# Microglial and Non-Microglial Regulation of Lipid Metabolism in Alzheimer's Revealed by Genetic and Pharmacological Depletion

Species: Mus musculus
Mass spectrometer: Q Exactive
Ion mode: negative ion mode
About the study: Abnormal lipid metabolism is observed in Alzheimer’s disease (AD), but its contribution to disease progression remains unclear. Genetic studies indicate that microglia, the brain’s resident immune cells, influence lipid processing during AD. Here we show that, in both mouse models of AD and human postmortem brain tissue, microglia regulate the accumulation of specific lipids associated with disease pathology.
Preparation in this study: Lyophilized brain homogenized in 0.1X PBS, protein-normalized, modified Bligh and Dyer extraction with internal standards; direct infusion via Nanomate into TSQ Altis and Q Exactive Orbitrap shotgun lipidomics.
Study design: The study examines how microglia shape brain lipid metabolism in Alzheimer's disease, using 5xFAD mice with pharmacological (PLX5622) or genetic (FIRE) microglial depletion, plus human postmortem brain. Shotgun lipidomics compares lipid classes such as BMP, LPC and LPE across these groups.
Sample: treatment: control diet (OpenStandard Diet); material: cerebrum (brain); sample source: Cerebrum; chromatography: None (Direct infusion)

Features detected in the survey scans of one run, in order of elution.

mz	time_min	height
860.542	3.26	1.4e4
862.233	3.26	1.4e4
571.348	3.26	1.3e4
818.580	3.26	1.3e4
785.991	3.26	1.3e4
831.535	3.26	1.3e4
649.407	3.26	1.3e4
613.300	3.26	1.2e4
819.487	3.26	1.1e4
867.506	3.26	1.0e4
746.485	3.27	2.6e4
793.499	3.27	2.2e4
842.503	3.27	1.8e4
822.525	3.27	1.8e4
844.944	3.27	1.7e4
859.470	3.27	1.5e4
719.399	3.27	1.3e4
756.934	3.27	1.3e4
870.620	3.27	1.3e4
632.437	3.28	8.9e3
812.442	3.32	1.6e4
599.362	3.32	1.3e4
725.936	3.34	1.9e4
806.528	3.34	1.6e4
625.942	3.36	1.6e4
576.071	3.36	1.2e4
573.328	3.36	1.1e4
901.542	3.36	1.1e4
699.476	3.37	2.7e4
893.618	3.37	2.4e4
777.561	3.37	1.7e4
865.569	3.37	1.6e4
862.233	3.37	1.4e4
730.545	3.37	1.4e4
605.317	3.38	1.2e4
900.857	3.40	1.9e4
727.526	3.40	1.5e4
617.369	3.40	1.1e4
880.507	3.41	2.5e4
845.608	3.41	2.0e4
571.349	3.41	1.8e4
599.319	3.41	1.5e4
702.963	3.41	1.2e4
877.587	3.41	1.2e4
736.949	3.42	1.5e4
796.985	3.43	2.1e4
851.525	3.43	1.7e4
997.825	3.43	1.4e4
597.472	3.43	1.2e4
837.944	3.44	1.9e4
680.954	3.45	1.2e4
745.500	3.45	1.1e4
709.941	3.46	2.4e4
961.936	3.46	2.3e4
721.962	3.46	2.2e4
624.951	3.46	2.2e4
675.939	3.46	2.0e4
771.953	3.46	2.0e4
776.553	3.46	1.9e4
936.838	3.46	1.8e4
897.207	3.46	1.6e4
793.499	3.46	1.6e4
940.827	3.46	1.5e4
743.540	3.46	1.4e4
842.503	3.46	1.4e4
984.823	3.47	2.7e4
604.324	3.47	2.6e4
836.576	3.47	2.5e4
802.956	3.47	2.4e4
657.484	3.47	2.1e4
747.495	3.47	1.7e4
578.067	3.47	1.6e4
718.401	3.47	1.6e4
736.438	3.47	1.4e4
666.441	3.47	1.4e4
585.362	3.48	1.3e4
666.343	3.49	1.5e4
828.933	3.49	1.3e4
759.938	3.52	1.7e4
729.561	3.53	1.6e4
812.443	3.53	1.5e4
894.924	3.53	1.3e4
880.509	3.54	2.5e4
553.278	3.54	2.4e4
825.930	3.54	2.3e4
768.543	3.54	1.8e4
605.317	3.54	1.8e4
758.468	3.54	1.7e4
555.439	3.54	1.5e4
819.515	3.54	1.5e4
649.406	3.54	1.4e4
778.936	3.54	1.4e4
828.934	3.54	1.4e4
937.805	3.54	1.3e4
974.552	3.56	1.3e4
776.553	3.58	2.4e4
675.939	3.59	2.3e4
825.452	3.59	2.2e4
765.431	3.59	1.7e4
743.540	3.59	1.6e4
